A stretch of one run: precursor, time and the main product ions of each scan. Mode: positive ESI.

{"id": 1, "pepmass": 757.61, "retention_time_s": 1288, "peak_list": [[333.14, 4], [377.30, 18], [393.25, 3], [421.28, 13], [422.26, 5], [465.36, 16], [466.60, 5], [509.48, 7], [553.52, 4], [645.47, 21], [646.33, 6], [685.52, 5], [739.52, 5], [757.54, 100]]}

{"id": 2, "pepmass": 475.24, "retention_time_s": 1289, "peak_list": [[271.10, 37], [283.36, 29], [285.22, 32], [311.17, 26], [319.36, 37], [327.21, 42], [377.24, 31], [413.26, 25], [415.40, 42], [417.27, 88], [419.38, 28], [456.56, 67], [457.37, 100], [475.41, 35]]}

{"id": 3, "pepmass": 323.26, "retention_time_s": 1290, "peak_list": [[193.06, 19], [207.14, 14], [208.89, 43], [223.18, 13], [235.12, 68], [237.19, 20], [249.15, 21], [263.21, 46], [265.05, 100], [277.19, 23], [280.62, 12], [287.23, 13], [304.59, 31], [305.29, 96]]}

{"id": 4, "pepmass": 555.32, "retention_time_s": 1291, "peak_list": [[237.13, 17], [267.32, 20], [295.15, 15], [311.33, 18], [323.21, 14], [325.18, 15], [365.26, 30], [367.28, 15], [423.01, 18], [425.33, 50], [495.30, 29], [509.47, 18], [536.58, 34], [537.31, 100]]}

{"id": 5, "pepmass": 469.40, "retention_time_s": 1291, "peak_list": [[209.11, 34], [251.14, 24], [309.32, 25], [339.14, 46], [353.33, 40], [354.99, 32], [379.30, 32], [381.27, 26], [395.15, 29], [409.52, 37], [410.69, 22], [433.43, 29], [451.30, 100], [469.43, 100]]}

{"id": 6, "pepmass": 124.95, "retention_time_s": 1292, "peak_list": [[54.75, 2], [66.86, 3], [68.83, 11], [78.90, 5], [80.96, 15], [81.98, 7], [82.89, 20], [92.74, 2], [96.10, 7], [96.95, 100], [106.94, 100], [124.93, 8]]}

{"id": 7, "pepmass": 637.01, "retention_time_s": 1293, "peak_list": [[417.32, 36], [440.31, 32], [479.21, 39], [535.23, 43], [549.46, 67], [558.54, 36], [565.03, 53], [576.50, 49], [577.51, 100], [578.63, 41], [591.31, 35], [592.60, 33], [618.54, 35], [619.63, 88]]}

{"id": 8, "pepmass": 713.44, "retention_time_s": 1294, "peak_list": [[333.19, 15], [375.29, 7], [377.33, 23], [378.38, 11], [421.29, 20], [465.24, 10], [467.49, 6], [509.48, 6], [583.49, 5], [601.44, 27], [602.59, 10], [641.45, 7], [694.65, 6], [713.54, 100]]}

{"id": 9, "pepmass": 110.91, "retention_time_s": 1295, "peak_list": [[54.87, 5], [56.88, 1], [66.91, 10], [68.88, 54], [80.86, 2], [82.03, 13], [82.96, 38], [89.49, 6], [90.88, 3], [92.89, 30], [98.24, 10], [99.31, 100], [108.07, 36], [111.00, 19]]}

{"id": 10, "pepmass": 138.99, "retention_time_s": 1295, "peak_list": [[55.99, 2], [56.85, 3], [68.93, 3], [78.95, 2], [80.96, 3], [83.00, 4], [92.90, 12], [94.89, 17], [96.29, 9], [96.93, 58], [108.80, 2], [111.07, 27], [120.95, 100], [139.06, 7]]}

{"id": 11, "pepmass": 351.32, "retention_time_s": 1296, "peak_list": [[179.13, 16], [192.97, 16], [223.10, 11], [237.11, 18], [247.30, 10], [249.09, 12], [251.19, 14], [263.25, 37], [277.24, 13], [279.07, 12], [291.20, 57], [293.21, 100], [315.16, 11], [333.20, 75]]}

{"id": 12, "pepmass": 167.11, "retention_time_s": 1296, "peak_list": [[92.95, 3], [94.96, 13], [107.02, 15], [108.98, 14], [111.05, 7], [120.17, 17], [120.99, 100], [122.98, 23], [124.93, 18], [125.99, 6], [138.97, 24], [149.05, 53], [149.91, 4], [166.97, 4]]}

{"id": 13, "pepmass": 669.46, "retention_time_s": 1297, "peak_list": [[333.31, 47], [377.33, 41], [420.68, 12], [421.39, 29], [423.36, 12], [465.35, 19], [467.36, 9], [493.65, 8], [539.32, 8], [557.47, 44], [609.56, 14], [611.46, 9], [651.19, 10], [669.52, 100]]}

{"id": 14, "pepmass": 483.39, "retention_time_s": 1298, "peak_list": [[235.13, 43], [237.10, 74], [253.06, 70], [295.19, 55], [309.25, 73], [311.14, 52], [351.17, 52], [353.28, 94], [395.19, 58], [423.31, 75], [425.38, 51], [446.92, 36], [464.55, 45], [465.42, 100]]}

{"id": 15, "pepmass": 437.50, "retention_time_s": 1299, "peak_list": [[137.01, 22], [151.06, 35], [191.18, 21], [192.94, 33], [235.07, 24], [277.16, 22], [307.18, 64], [349.26, 34], [377.32, 80], [379.26, 34], [391.18, 25], [401.42, 27], [419.30, 100], [437.34, 51]]}

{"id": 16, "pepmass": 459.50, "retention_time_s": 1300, "peak_list": [[197.13, 20], [239.03, 19], [255.10, 26], [269.17, 100], [311.29, 31], [329.16, 43], [371.33, 35], [399.41, 31], [401.19, 39], [403.31, 40], [413.31, 25], [415.52, 37], [423.41, 24], [441.40, 68]]}

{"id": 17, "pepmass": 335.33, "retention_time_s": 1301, "peak_list": [[205.04, 7], [221.10, 10], [247.13, 50], [261.20, 13], [273.22, 8], [275.12, 48], [277.24, 45], [289.16, 22], [291.21, 8], [292.15, 10], [317.15, 100], [318.26, 11], [320.45, 16], [321.23, 54]]}

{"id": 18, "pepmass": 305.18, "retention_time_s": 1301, "peak_list": [[90.88, 8], [146.97, 10], [161.11, 14], [191.01, 16], [212.27, 58], [217.04, 9], [245.14, 14], [247.18, 53], [259.16, 14], [269.25, 19], [273.45, 8], [277.29, 12], [287.13, 100], [305.18, 64]]}

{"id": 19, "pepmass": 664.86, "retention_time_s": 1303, "peak_list": [[221.13, 25], [350.39, 21], [361.19, 18], [463.50, 26], [506.70, 22], [533.28, 18], [535.47, 42], [604.56, 23], [605.43, 28], [607.63, 30], [618.46, 20], [646.40, 41], [647.40, 100], [664.47, 83]]}

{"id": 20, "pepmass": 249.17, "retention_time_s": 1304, "peak_list": [[123.00, 10], [137.04, 11], [160.92, 15], [163.02, 9], [175.07, 10], [176.88, 17], [187.17, 11], [191.09, 77], [192.99, 12], [203.07, 31], [207.15, 15], [213.17, 11], [221.10, 19], [231.17, 100]]}

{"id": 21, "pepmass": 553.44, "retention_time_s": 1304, "peak_list": [[295.21, 31], [325.36, 39], [349.18, 27], [365.26, 41], [377.23, 28], [379.26, 32], [409.34, 41], [423.30, 82], [465.33, 30], [479.27, 47], [493.29, 71], [534.32, 41], [535.38, 100], [553.39, 60]]}

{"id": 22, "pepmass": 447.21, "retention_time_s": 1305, "peak_list": [[177.11, 8], [195.06, 29], [343.12, 8], [347.29, 11], [359.34, 29], [360.68, 13], [387.24, 19], [389.44, 12], [401.29, 9], [403.26, 18], [411.11, 7], [428.34, 19], [429.30, 34], [431.06, 100]]}

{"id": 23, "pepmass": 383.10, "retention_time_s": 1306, "peak_list": [[123.02, 71], [136.96, 100], [163.93, 52], [177.02, 29], [179.09, 79], [253.11, 82], [271.17, 35], [295.19, 59], [309.16, 29], [324.98, 26], [347.24, 26], [359.14, 98], [364.17, 56], [365.29, 69]]}

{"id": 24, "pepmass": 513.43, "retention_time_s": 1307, "peak_list": [[237.05, 14], [251.17, 9], [253.20, 10], [267.04, 10], [295.12, 11], [325.25, 14], [341.27, 15], [367.22, 12], [383.21, 21], [439.16, 14], [453.44, 16], [495.35, 31], [505.27, 9], [513.47, 100]]}

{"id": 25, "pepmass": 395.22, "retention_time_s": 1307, "peak_list": [[209.05, 19], [223.08, 23], [265.02, 23], [281.24, 18], [293.31, 18], [307.19, 66], [333.18, 21], [334.28, 19], [335.24, 73], [336.16, 22], [337.18, 71], [376.22, 40], [377.35, 100], [386.45, 82]]}

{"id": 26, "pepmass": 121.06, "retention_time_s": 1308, "peak_list": [[78.97, 12], [91.13, 6], [92.86, 100], [104.89, 23], [120.99, 30]]}

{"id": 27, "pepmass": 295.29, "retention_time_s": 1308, "peak_list": [[122.90, 12], [137.07, 5], [179.00, 12], [181.02, 10], [195.03, 17], [207.07, 35], [221.11, 9], [231.22, 4], [235.10, 17], [237.01, 60], [249.15, 23], [259.17, 4], [267.29, 6], [277.25, 100]]}

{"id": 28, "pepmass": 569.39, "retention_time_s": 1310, "peak_list": [[209.08, 23], [237.07, 27], [250.87, 35], [325.23, 28], [365.20, 29], [425.08, 25], [439.25, 65], [495.44, 29], [507.11, 24], [509.31, 42], [511.31, 24], [550.59, 42], [551.41, 81], [569.47, 100]]}

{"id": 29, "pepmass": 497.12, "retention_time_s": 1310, "peak_list": [[237.06, 51], [251.18, 42], [253.26, 41], [307.16, 64], [309.22, 45], [325.26, 66], [367.29, 84], [377.27, 38], [397.37, 38], [409.24, 65], [423.27, 55], [437.45, 83], [478.49, 100], [479.30, 94]]}

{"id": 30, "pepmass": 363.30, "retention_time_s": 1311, "peak_list": [[191.12, 7], [205.06, 6], [207.12, 6], [233.17, 7], [235.13, 6], [237.42, 8], [263.24, 7], [275.09, 38], [303.29, 39], [305.08, 100], [317.32, 9], [319.31, 24], [345.25, 65], [363.40, 14]]}

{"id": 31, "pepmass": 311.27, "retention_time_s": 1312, "peak_list": [[122.91, 44], [137.06, 24], [142.74, 26], [178.93, 16], [181.09, 59], [193.15, 34], [195.06, 22], [223.13, 25], [237.08, 73], [251.25, 46], [252.94, 87], [265.06, 20], [275.16, 23], [293.23, 100]]}

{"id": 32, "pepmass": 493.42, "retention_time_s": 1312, "peak_list": [[321.17, 17], [335.36, 17], [363.43, 27], [365.20, 19], [381.21, 18], [391.33, 24], [405.36, 26], [431.38, 23], [432.16, 20], [433.41, 67], [435.42, 46], [447.43, 22], [474.66, 29], [475.49, 100]]}

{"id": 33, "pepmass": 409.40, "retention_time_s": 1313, "peak_list": [[222.83, 22], [237.11, 34], [279.06, 21], [295.17, 23], [303.25, 12], [307.24, 25], [319.29, 12], [321.20, 49], [335.32, 31], [347.11, 18], [349.10, 70], [351.28, 69], [363.28, 13], [391.24, 100]]}

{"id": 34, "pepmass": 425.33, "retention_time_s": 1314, "peak_list": [[179.13, 22], [193.11, 22], [209.05, 18], [236.98, 38], [267.23, 23], [293.10, 20], [295.07, 100], [337.29, 22], [351.22, 33], [365.31, 36], [367.25, 18], [389.28, 18], [406.40, 25], [407.24, 57]]}

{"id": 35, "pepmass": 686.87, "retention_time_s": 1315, "peak_list": [[367.18, 9], [399.21, 13], [419.21, 6], [447.29, 7], [483.54, 12], [541.56, 9], [554.38, 17], [555.65, 9], [557.34, 6], [560.82, 9], [629.64, 11], [668.52, 20], [669.43, 17], [686.61, 100]]}

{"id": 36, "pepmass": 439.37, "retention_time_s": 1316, "peak_list": [[151.00, 28], [209.03, 29], [235.12, 24], [237.15, 30], [251.23, 36], [267.17, 37], [309.08, 91], [351.12, 45], [365.44, 36], [371.35, 27], [379.31, 93], [380.56, 36], [381.43, 46], [421.11, 100]]}

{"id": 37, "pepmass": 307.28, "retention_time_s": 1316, "peak_list": [[122.94, 10], [146.98, 7], [148.96, 20], [164.94, 8], [179.05, 10], [193.09, 10], [219.20, 13], [243.38, 15], [247.15, 31], [249.17, 100], [261.07, 17], [271.13, 8], [279.26, 13], [289.16, 72]]}

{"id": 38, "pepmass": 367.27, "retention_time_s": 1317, "peak_list": [[137.01, 23], [192.96, 24], [209.07, 25], [237.05, 77], [251.15, 22], [253.18, 15], [263.28, 17], [265.13, 29], [279.28, 43], [293.10, 29], [307.28, 51], [309.23, 47], [331.23, 18], [349.28, 100]]}

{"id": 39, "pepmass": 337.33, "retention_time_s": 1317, "peak_list": [[193.03, 14], [207.05, 12], [223.06, 16], [249.26, 63], [263.18, 17], [275.35, 23], [277.26, 86], [278.43, 12], [279.23, 82], [291.06, 37], [293.23, 13], [301.05, 18], [319.17, 100], [322.19, 24]]}

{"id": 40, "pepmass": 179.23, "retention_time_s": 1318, "peak_list": [[95.10, 6], [106.95, 8], [108.99, 10], [119.05, 6], [120.89, 20], [123.09, 18], [132.93, 10], [135.07, 8], [136.93, 100], [137.87, 10], [150.98, 18], [155.84, 11], [161.04, 64], [179.25, 3]]}

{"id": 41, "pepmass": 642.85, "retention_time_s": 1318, "peak_list": [[271.34, 46], [295.03, 53], [296.08, 54], [309.11, 50], [335.33, 40], [336.76, 45], [453.41, 53], [454.38, 44], [510.36, 52], [536.51, 67], [581.26, 52], [624.32, 45], [625.59, 100], [642.63, 43]]}

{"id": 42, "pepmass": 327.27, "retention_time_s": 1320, "peak_list": [[122.98, 75], [136.96, 72], [151.19, 27], [186.31, 67], [197.05, 77], [223.08, 23], [226.27, 25], [235.19, 33], [253.09, 41], [267.11, 34], [269.21, 28], [271.07, 46], [309.29, 100], [326.93, 35]]}

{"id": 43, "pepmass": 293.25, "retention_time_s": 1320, "peak_list": [[123.06, 15], [165.10, 7], [177.08, 14], [179.11, 10], [191.08, 14], [193.05, 10], [205.13, 20], [231.16, 7], [233.18, 23], [235.12, 75], [247.30, 11], [249.10, 8], [257.25, 8], [275.20, 100]]}

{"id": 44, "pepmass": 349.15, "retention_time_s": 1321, "peak_list": [[191.02, 16], [235.06, 27], [247.17, 13], [249.01, 24], [261.38, 29], [263.28, 15], [287.21, 17], [289.09, 54], [291.20, 100], [303.23, 21], [305.15, 20], [330.48, 38], [331.24, 88], [349.34, 50]]}

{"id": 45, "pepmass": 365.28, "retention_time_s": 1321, "peak_list": [[192.91, 9], [235.15, 10], [251.09, 17], [263.16, 13], [265.15, 14], [277.19, 37], [304.34, 14], [305.29, 55], [306.27, 12], [307.22, 70], [319.24, 24], [333.21, 11], [346.39, 14], [347.17, 100]]}

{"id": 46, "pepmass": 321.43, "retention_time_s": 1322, "peak_list": [[191.04, 19], [193.04, 8], [221.25, 12], [233.20, 43], [242.89, 8], [247.06, 34], [261.11, 60], [263.22, 100], [275.12, 24], [277.22, 11], [285.17, 15], [291.39, 9], [303.17, 87], [321.21, 8]]}

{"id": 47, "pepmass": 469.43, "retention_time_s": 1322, "peak_list": [[209.11, 27], [281.12, 23], [291.47, 18], [329.35, 21], [339.30, 61], [368.45, 50], [381.25, 23], [409.33, 55], [411.41, 20], [423.36, 18], [450.27, 36], [451.32, 83], [452.31, 23], [469.50, 100]]}

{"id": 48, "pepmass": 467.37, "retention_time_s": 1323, "peak_list": [[223.16, 43], [235.23, 25], [251.22, 41], [265.30, 27], [279.22, 41], [295.18, 40], [335.20, 36], [337.21, 100], [365.19, 33], [379.22, 27], [393.30, 46], [407.38, 79], [409.34, 34], [449.39, 93]]}

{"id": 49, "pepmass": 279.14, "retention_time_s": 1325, "peak_list": [[122.96, 13], [166.93, 11], [191.04, 25], [201.13, 9], [203.05, 9], [205.18, 9], [219.17, 21], [220.43, 18], [221.11, 57], [233.10, 21], [236.12, 12], [242.99, 20], [260.43, 19], [261.19, 100]]}

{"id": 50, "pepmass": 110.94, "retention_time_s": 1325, "peak_list": [[55.00, 2], [66.89, 5], [67.90, 2], [68.97, 41], [80.87, 1], [82.01, 5], [82.90, 32], [92.88, 23], [98.36, 7], [99.29, 100], [107.98, 34], [110.95, 22]]}

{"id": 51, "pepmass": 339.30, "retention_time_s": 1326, "peak_list": [[123.02, 9], [136.88, 16], [193.05, 8], [195.04, 9], [209.13, 57], [223.09, 9], [251.09, 30], [265.23, 23], [279.02, 37], [281.15, 16], [293.18, 19], [303.21, 47], [321.21, 100], [322.45, 13]]}

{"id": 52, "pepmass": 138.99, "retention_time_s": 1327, "peak_list": [[56.03, 2], [68.93, 3], [78.89, 3], [80.93, 6], [93.01, 10], [94.89, 24], [96.81, 64], [97.84, 2], [106.96, 1], [109.97, 4], [110.94, 27], [121.00, 100], [123.14, 2], [139.06, 9]]}

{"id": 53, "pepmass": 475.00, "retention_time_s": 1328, "peak_list": [[269.17, 18], [285.11, 26], [373.49, 21], [387.31, 32], [389.41, 19], [401.26, 26], [413.32, 56], [415.28, 42], [417.28, 72], [430.00, 21], [431.29, 46], [439.41, 28], [456.27, 53], [457.30, 100]]}

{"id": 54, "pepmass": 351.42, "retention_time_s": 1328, "peak_list": [[192.96, 12], [235.06, 10], [237.18, 18], [249.17, 14], [251.13, 17], [263.20, 19], [277.14, 15], [289.22, 22], [290.47, 9], [291.23, 51], [293.13, 100], [305.03, 22], [315.14, 13], [333.27, 62]]}

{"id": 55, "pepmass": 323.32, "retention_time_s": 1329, "peak_list": [[177.12, 12], [191.06, 8], [193.13, 17], [206.92, 13], [209.03, 30], [221.22, 10], [235.07, 45], [249.28, 19], [261.30, 11], [262.41, 21], [263.10, 46], [265.02, 94], [277.14, 20], [305.25, 100]]}

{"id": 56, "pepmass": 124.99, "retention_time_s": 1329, "peak_list": [[68.84, 11], [78.83, 2], [80.76, 9], [81.99, 2], [82.99, 17], [83.95, 2], [85.09, 3], [92.97, 3], [94.76, 2], [95.92, 1], [96.90, 94], [107.01, 100], [109.31, 3], [125.06, 16]]}

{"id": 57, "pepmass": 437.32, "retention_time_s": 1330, "peak_list": [[151.11, 28], [193.02, 23], [233.08, 20], [307.17, 29], [349.29, 39], [363.20, 25], [376.49, 23], [377.29, 61], [379.32, 39], [391.21, 31], [401.47, 26], [418.42, 30], [419.34, 100], [437.36, 48]]}

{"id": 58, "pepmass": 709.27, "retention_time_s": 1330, "peak_list": [[249.83, 6], [379.19, 8], [393.46, 6], [507.83, 6], [520.54, 7], [577.57, 6], [623.59, 7], [628.55, 6], [649.57, 7], [651.47, 10], [663.37, 6], [690.71, 22], [691.70, 100], [709.63, 26]]}

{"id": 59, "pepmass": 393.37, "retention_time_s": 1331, "peak_list": [[235.21, 17], [236.82, 10], [275.12, 14], [277.26, 11], [305.23, 39], [319.29, 17], [333.08, 71], [334.10, 13], [335.31, 93], [336.26, 13], [347.32, 21], [375.35, 100], [376.32, 10], [393.33, 35]]}

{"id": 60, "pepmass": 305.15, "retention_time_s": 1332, "peak_list": [[123.05, 14], [191.07, 27], [212.26, 55], [217.10, 22], [231.16, 19], [241.20, 100], [245.22, 53], [247.10, 37], [259.16, 27], [263.16, 15], [269.16, 50], [277.27, 14], [287.24, 83], [305.17, 81]]}

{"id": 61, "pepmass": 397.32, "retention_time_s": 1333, "peak_list": [[193.06, 10], [207.16, 12], [209.05, 47], [222.97, 9], [237.15, 18], [253.16, 10], [267.10, 42], [309.11, 15], [323.29, 14], [337.32, 29], [339.20, 18], [351.06, 12], [361.26, 10], [379.31, 100]]}

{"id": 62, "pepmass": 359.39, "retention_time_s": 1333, "peak_list": [[177.24, 6], [205.13, 7], [220.90, 8], [273.22, 6], [289.04, 7], [298.27, 20], [300.30, 10], [301.17, 6], [303.22, 8], [313.33, 11], [323.06, 8], [331.38, 7], [341.19, 42], [359.38, 100]]}

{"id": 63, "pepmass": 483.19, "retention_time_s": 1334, "peak_list": [[237.03, 81], [251.21, 58], [253.12, 40], [293.15, 56], [351.24, 46], [352.33, 58], [353.16, 78], [395.30, 53], [409.28, 45], [422.73, 85], [423.45, 100], [425.14, 45], [464.28, 72], [465.47, 89]]}

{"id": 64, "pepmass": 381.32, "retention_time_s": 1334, "peak_list": [[193.07, 32], [208.96, 56], [223.12, 24], [233.29, 22], [237.19, 29], [251.22, 33], [267.16, 21], [277.23, 26], [281.26, 35], [293.16, 68], [307.10, 34], [321.14, 100], [323.16, 83], [363.30, 80]]}

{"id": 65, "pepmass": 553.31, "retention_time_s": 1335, "peak_list": [[251.10, 33], [309.22, 40], [319.21, 32], [339.22, 33], [422.83, 32], [438.42, 27], [464.19, 34], [479.46, 29], [492.44, 59], [493.54, 41], [495.45, 36], [534.37, 56], [535.25, 100], [553.38, 31]]}

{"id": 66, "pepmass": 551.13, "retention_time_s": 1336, "peak_list": [[281.11, 14], [293.37, 14], [298.38, 65], [307.29, 18], [335.22, 22], [363.26, 13], [433.34, 18], [489.61, 12], [491.39, 29], [493.40, 25], [505.48, 17], [532.35, 27], [533.32, 52], [550.87, 100]]}

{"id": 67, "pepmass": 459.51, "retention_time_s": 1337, "peak_list": [[197.04, 23], [213.10, 22], [251.23, 28], [255.04, 22], [269.08, 45], [319.31, 37], [329.34, 44], [345.48, 36], [399.23, 33], [400.60, 24], [401.28, 32], [403.58, 44], [427.70, 23], [441.44, 100]]}

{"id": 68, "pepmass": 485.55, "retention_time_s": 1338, "peak_list": [[166.83, 81], [184.95, 22], [237.10, 35], [279.09, 29], [295.05, 31], [297.12, 23], [325.30, 45], [341.23, 34], [355.08, 42], [397.18, 37], [407.42, 20], [411.17, 33], [467.21, 100], [468.35, 24]]}

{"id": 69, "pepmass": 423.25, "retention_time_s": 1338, "peak_list": [[235.06, 30], [251.18, 33], [293.23, 70], [305.25, 27], [307.28, 31], [323.19, 24], [335.14, 56], [349.09, 29], [361.30, 35], [363.25, 100], [365.31, 60], [377.34, 30], [404.60, 79], [405.36, 94]]}

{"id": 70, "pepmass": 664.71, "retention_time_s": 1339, "peak_list": [[277.40, 19], [404.41, 18], [405.85, 26], [477.65, 17], [506.65, 19], [544.71, 16], [604.58, 26], [605.54, 18], [607.47, 18], [619.29, 17], [631.59, 15], [639.00, 20], [646.63, 32], [647.35, 100]]}

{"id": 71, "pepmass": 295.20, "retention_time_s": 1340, "peak_list": [[122.95, 25], [178.99, 15], [181.08, 10], [190.95, 9], [195.05, 23], [207.04, 42], [221.11, 13], [233.09, 9], [235.15, 17], [237.14, 70], [249.12, 22], [267.27, 12], [276.64, 17], [277.34, 100]]}

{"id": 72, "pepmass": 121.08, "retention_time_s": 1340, "peak_list": [[66.97, 1], [78.96, 11], [92.87, 100], [104.92, 20], [109.11, 2], [110.84, 1], [121.01, 47]]}

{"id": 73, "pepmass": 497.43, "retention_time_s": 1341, "peak_list": [[193.22, 16], [221.21, 15], [253.00, 26], [293.30, 16], [309.21, 15], [325.12, 14], [367.17, 100], [383.26, 18], [409.26, 21], [423.32, 25], [437.38, 41], [478.54, 15], [479.38, 45], [487.87, 21]]}

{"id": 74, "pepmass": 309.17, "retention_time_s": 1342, "peak_list": [[122.91, 17], [179.12, 25], [193.14, 18], [195.04, 14], [207.11, 21], [221.00, 39], [235.09, 13], [249.22, 63], [250.23, 27], [251.19, 100], [263.24, 22], [273.28, 16], [290.44, 27], [291.30, 91]]}

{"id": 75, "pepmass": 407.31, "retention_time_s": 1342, "peak_list": [[235.02, 17], [249.13, 21], [277.21, 31], [307.08, 26], [319.29, 31], [333.27, 15], [345.36, 32], [346.45, 14], [347.17, 87], [349.30, 100], [361.36, 23], [363.14, 21], [388.24, 16], [389.31, 90]]}

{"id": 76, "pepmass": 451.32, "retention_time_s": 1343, "peak_list": [[221.05, 21], [249.18, 21], [293.22, 22], [321.24, 24], [335.22, 20], [351.19, 18], [363.20, 23], [390.23, 21], [391.28, 100], [392.37, 19], [393.31, 67], [404.89, 19], [432.29, 22], [433.34, 73]]}

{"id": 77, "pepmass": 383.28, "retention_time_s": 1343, "peak_list": [[123.00, 30], [136.86, 47], [178.96, 22], [209.00, 24], [237.08, 17], [253.12, 52], [277.12, 18], [295.13, 34], [323.33, 27], [324.32, 16], [325.21, 24], [359.21, 100], [360.28, 40], [365.25, 53]]}

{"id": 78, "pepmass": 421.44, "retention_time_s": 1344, "peak_list": [[265.16, 12], [291.23, 17], [309.22, 14], [321.20, 21], [333.30, 48], [341.37, 33], [359.36, 20], [361.35, 50], [363.26, 59], [375.12, 23], [377.48, 13], [403.30, 100], [404.50, 22], [421.48, 14]]}

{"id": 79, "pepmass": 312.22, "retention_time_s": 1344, "peak_list": [[123.07, 42], [180.99, 21], [208.72, 27], [235.14, 31], [237.14, 46], [238.11, 29], [252.33, 27], [253.18, 88], [254.23, 38], [265.11, 24], [275.24, 26], [276.33, 40], [293.19, 100], [294.28, 82]]}

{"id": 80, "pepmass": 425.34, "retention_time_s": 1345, "peak_list": [[235.24, 23], [237.10, 29], [251.20, 21], [253.05, 100], [295.17, 53], [311.14, 16], [322.44, 25], [337.28, 35], [351.35, 27], [365.32, 43], [367.31, 40], [389.29, 26], [406.32, 30], [407.23, 75]]}

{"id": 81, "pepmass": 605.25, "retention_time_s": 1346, "peak_list": [[323.31, 38], [333.27, 32], [401.39, 32], [473.39, 41], [475.21, 41], [505.56, 52], [516.37, 49], [517.35, 38], [545.10, 71], [546.34, 31], [547.45, 100], [561.44, 62], [586.67, 85], [587.59, 90]]}

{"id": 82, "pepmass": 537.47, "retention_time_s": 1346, "peak_list": [[293.16, 34], [349.17, 30], [365.24, 29], [405.36, 30], [407.39, 64], [425.31, 36], [449.26, 39], [465.39, 24], [477.43, 75], [491.32, 37], [501.33, 34], [518.59, 31], [519.32, 80], [537.38, 100]]}

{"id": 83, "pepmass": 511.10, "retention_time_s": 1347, "peak_list": [[237.17, 36], [250.86, 27], [267.07, 33], [295.14, 39], [309.26, 32], [321.24, 30], [323.28, 36], [351.27, 32], [381.25, 40], [437.25, 30], [450.47, 50], [451.42, 60], [492.35, 100], [493.53, 56]]}

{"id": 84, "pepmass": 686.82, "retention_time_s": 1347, "peak_list": [[327.17, 8], [461.54, 9], [485.42, 10], [515.26, 11], [557.49, 18], [586.71, 8], [606.71, 10], [612.65, 11], [626.58, 8], [629.49, 10], [667.20, 24], [668.40, 39], [669.47, 32], [686.69, 100]]}

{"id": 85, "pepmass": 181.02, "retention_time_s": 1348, "peak_list": [[94.78, 7], [106.92, 6], [108.83, 4], [110.92, 5], [120.92, 18], [123.02, 100], [124.82, 7], [135.04, 26], [137.11, 9], [138.99, 25], [139.91, 5], [153.04, 9], [162.97, 69], [181.05, 6]]}

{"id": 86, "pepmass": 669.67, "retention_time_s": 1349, "peak_list": [[243.13, 4], [271.11, 4], [287.32, 5], [331.31, 6], [375.27, 5], [376.96, 5], [419.25, 17], [423.34, 5], [553.48, 4], [557.42, 6], [597.48, 7], [609.27, 6], [651.17, 11], [669.57, 100]]}

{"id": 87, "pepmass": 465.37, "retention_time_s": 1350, "peak_list": [[293.12, 9], [335.27, 12], [363.36, 7], [377.38, 11], [385.35, 12], [391.29, 12], [403.14, 10], [404.70, 11], [405.43, 30], [407.38, 20], [419.30, 13], [447.17, 100], [448.39, 8], [465.35, 9]]}

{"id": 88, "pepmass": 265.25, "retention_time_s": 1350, "peak_list": [[108.92, 15], [123.01, 17], [153.16, 8], [163.06, 12], [169.11, 9], [177.02, 18], [191.10, 22], [205.17, 38], [207.04, 59], [218.98, 25], [221.20, 12], [223.52, 12], [229.15, 25], [247.13, 100]]}

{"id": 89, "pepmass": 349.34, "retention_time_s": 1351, "peak_list": [[205.09, 11], [221.15, 11], [235.17, 22], [246.98, 10], [249.03, 20], [261.13, 35], [275.30, 12], [287.37, 12], [289.27, 36], [291.25, 100], [303.20, 24], [305.18, 17], [331.30, 73], [349.23, 100]]}

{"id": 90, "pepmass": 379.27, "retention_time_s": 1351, "peak_list": [[249.13, 14], [263.26, 25], [265.01, 16], [277.30, 17], [291.19, 42], [305.26, 16], [317.28, 15], [318.47, 11], [319.30, 92], [320.29, 16], [321.25, 73], [333.26, 24], [360.49, 21], [361.29, 100]]}

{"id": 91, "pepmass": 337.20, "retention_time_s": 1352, "peak_list": [[223.16, 21], [235.10, 16], [249.19, 51], [274.85, 15], [276.20, 29], [277.15, 58], [278.20, 16], [279.13, 84], [291.12, 34], [301.36, 14], [318.15, 17], [319.25, 100], [321.13, 37], [322.09, 24]]}

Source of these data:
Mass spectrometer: LTQ XL
Run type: standard
Study: Analysis of botanicals and botanical supplements by LC-MS/MS-based molecular networking: approaches for annotating plant metabolites and authentication
Accession: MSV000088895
